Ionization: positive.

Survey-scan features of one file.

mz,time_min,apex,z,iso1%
326.875,17.11,2.9e1,-,-
699.651,17.11,2.7e1,-,-
407.324,17.11,2.0e1,-,-
102.091,17.11,1.9e1,-,-
546.497,17.11,5.4e1,-,-
615.552,17.11,4.8e1,-,-
665.659,17.11,4.7e1,-,-
702.685,17.11,4.3e1,-,-
573.518,17.11,3.6e1,-,-
480.452,17.11,3.6e1,-,-
673.645,17.11,3.5e1,-,-
509.491,17.11,2.7e1,-,-
742.724,17.11,2.5e1,-,-
721.760,17.11,2.3e1,-,-
773.814,17.11,2.3e1,-,-
473.356,17.11,1.8e1,-,-
534.502,17.12,7.2e1,-,-
560.511,17.12,7.0e1,-,-
603.556,17.12,6.3e1,-,-
577.550,17.12,5.9e1,-,-
569.582,17.12,5.4e1,-,-
598.623,17.12,3.7e1,-,-
601.537,17.12,3.7e1,-,-
906.827,17.12,3.0e1,-,-
499.490,17.12,2.4e1,-,-
786.784,17.12,1.6e1,-,-
512.517,17.13,6.2e1,-,-
532.483,17.13,5.4e1,-,-
642.601,17.13,5.3e1,-,-
619.446,17.13,2.6e1,-,-
1042.795,17.13,1.9e1,-,-
102.123,17.13,1.7e1,-,-
147.930,17.13,1.6e1,-,-
581.580,17.14,6.9e1,-,-
593.572,17.14,6.7e1,-,-
561.502,17.14,5.0e1,-,-
670.631,17.14,4.5e1,-,-
611.628,17.14,4.3e1,-,-
401.938,17.14,3.8e1,-,-
722.711,17.14,3.5e1,-,-
693.696,17.14,3.0e1,-,-
729.690,17.14,2.2e1,-,-
149.929,17.14,1.9e1,-,-
462.850,17.14,1.7e1,-,-
774.806,17.14,1.3e1,-,-
631.596,17.15,5.2e1,-,-
700.664,17.15,4.9e1,-,-
506.471,17.15,4.6e1,-,-
543.454,17.15,2.8e1,-,-
385.297,17.15,2.4e1,-,-
1075.698,17.15,1.3e1,-,-
637.632,17.16,5.7e1,-,-
570.591,17.16,4.4e1,-,-
716.697,17.16,4.2e1,-,-
587.531,17.16,3.7e1,-,-
511.503,17.16,3.4e1,-,-
341.265,17.16,2.4e1,-,-
294.944,17.16,1.7e1,-,-
532.368,17.16,1.6e1,-,-
642.584,17.17,6.0e1,-,-
553.554,17.17,5.4e1,-,-
692.704,17.17,5.3e1,-,-
631.586,17.17,4.9e1,-,-
544.487,17.17,4.7e1,-,-
484.479,17.17,4.3e1,-,-
684.631,17.17,4.2e1,-,-
802.794,17.17,3.8e1,-,-
675.663,17.17,3.5e1,-,-
509.480,17.17,3.4e1,-,-
105.954,17.17,1.8e1,-,-
690.682,17.17,7.2e1,-,-
680.479,17.17,7.1e1,-,-
560.516,17.17,6.1e1,-,-
656.598,17.17,5.9e1,-,-
770.846,17.17,5.5e1,-,-
704.700,17.17,5.4e1,-,-
571.489,17.17,4.0e1,-,-
482.466,17.17,3.9e1,-,-
714.691,17.17,3.5e1,-,-
533.485,17.17,3.3e1,-,-
516.454,17.17,3.3e1,-,-
585.485,17.17,2.9e1,-,-
945.833,17.17,1.5e1,-,-
546.503,17.18,7.0e1,-,-
635.621,17.18,6.8e1,-,-
777.538,17.18,4.1e1,-,-
701.662,17.18,3.0e1,-,-
1347.876,17.19,5.1e1,1,82
654.598,17.19,4.2e1,-,-
541.557,17.19,3.9e1,-,-
680.707,17.19,3.9e1,-,-
441.308,17.19,3.7e1,-,-
753.423,17.20,6.4e1,-,-
672.641,17.20,6.4e1,-,-
659.629,17.20,4.3e1,-,-
1083.764,17.20,4.1e1,-,-
681.467,17.20,4.0e1,-,-
518.477,17.20,3.5e1,-,-
703.424,17.20,3.3e1,-,-
748.545,17.20,3.1e1,-,-
521.483,17.20,3.0e1,-,-
754.415,17.20,2.7e1,-,-
746.742,17.20,2.7e1,-,-
543.576,17.20,2.1e1,-,-
733.745,17.20,1.7e1,-,-
738.672,17.20,1.7e1,-,-
477.406,17.20,1.6e1,-,-
591.562,17.21,6.7e1,-,-
649.635,17.21,6.3e1,-,-
572.514,17.21,5.5e1,-,-
686.655,17.21,5.3e1,-,-
651.656,17.21,5.1e1,-,-
1084.778,17.21,4.9e1,-,-
570.603,17.21,4.3e1,-,-
530.836,17.21,2.7e1,-,-
186.147,17.21,2.5e1,-,-
357.255,17.21,2.1e1,-,-
170.097,17.21,1.8e1,-,-
454.424,17.21,1.7e1,-,-
583.598,17.22,6.4e1,-,-
530.470,17.22,3.4e1,-,-
570.486,17.22,3.4e1,-,-
705.691,17.22,2.7e1,-,-
485.359,17.22,2.5e1,-,-
507.461,17.22,2.5e1,-,-
502.427,17.22,2.4e1,-,-
464.423,17.22,1.8e1,-,-
1110.762,17.22,1.5e1,-,-
560.509,17.22,7.0e1,-,-
637.638,17.22,5.7e1,-,-
555.556,17.22,5.5e1,-,-
702.867,17.22,5.2e1,-,-
684.647,17.22,4.6e1,-,-
712.675,17.22,3.3e1,-,-
615.565,17.22,3.2e1,-,-
717.697,17.22,2.9e1,-,-
452.401,17.22,2.3e1,-,-
456.451,17.22,1.6e1,-,-
565.545,17.23,7.2e1,-,-
692.691,17.23,6.3e1,-,-
586.537,17.23,6.1e1,-,-
661.648,17.23,4.9e1,-,-
665.676,17.23,4.2e1,-,-
703.693,17.23,2.6e1,-,-
468.459,17.23,2.5e1,-,-
495.466,17.23,2.4e1,-,-
870.762,17.23,2.3e1,-,-
688.667,17.24,7.1e1,-,-
549.517,17.24,5.4e1,-,-
679.679,17.24,4.8e1,-,-
556.570,17.24,4.6e1,-,-
523.481,17.24,3.2e1,-,-
527.537,17.24,3.2e1,-,-
605.900,17.24,3.1e1,-,-
669.625,17.24,2.9e1,-,-
457.337,17.24,2.3e1,-,-
510.495,17.25,7.0e1,-,-
645.608,17.25,6.3e1,-,-
631.598,17.25,5.8e1,-,-
565.556,17.25,5.8e1,-,-
558.499,17.25,4.8e1,-,-
584.606,17.25,4.3e1,-,-
441.300,17.25,3.7e1,-,-
756.733,17.25,1.6e1,-,-
676.677,17.26,7.2e1,-,-
579.558,17.26,7.1e1,-,-
512.515,17.26,6.6e1,-,-
686.650,17.26,6.1e1,-,-
541.548,17.26,4.1e1,-,-
146.978,17.26,3.3e1,-,-
629.577,17.26,3.3e1,-,-
684.199,17.26,3.1e1,-,-
543.446,17.26,2.5e1,-,-
659.616,17.27,5.6e1,-,-
716.713,17.27,3.9e1,-,-
521.492,17.27,3.8e1,-,-
870.781,17.27,3.3e1,-,-
701.686,17.27,2.5e1,-,-
186.149,17.27,2.0e1,-,-
551.529,17.28,7.2e1,-,-
520.481,17.28,6.5e1,-,-
577.552,17.28,6.1e1,-,-
508.484,17.28,6.1e1,-,-
589.547,17.28,5.5e1,-,-
571.488,17.28,4.2e1,-,-
708.740,17.28,3.3e1,-,-
938.759,17.28,2.7e1,-,-
519.453,17.28,2.7e1,-,-
478.430,17.28,2.7e1,-,-
313.229,17.28,2.6e1,-,-
742.711,17.28,2.6e1,1,59
424.377,17.28,1.4e1,-,-
628.573,17.28,6.7e1,-,-
642.595,17.28,6.2e1,-,-
525.511,17.28,5.1e1,-,-
673.631,17.28,3.6e1,-,-
639.666,17.28,3.3e1,-,-
667.673,17.28,3.2e1,-,-
699.201,17.28,1.7e1,-,-
487.356,17.29,7.1e1,-,-
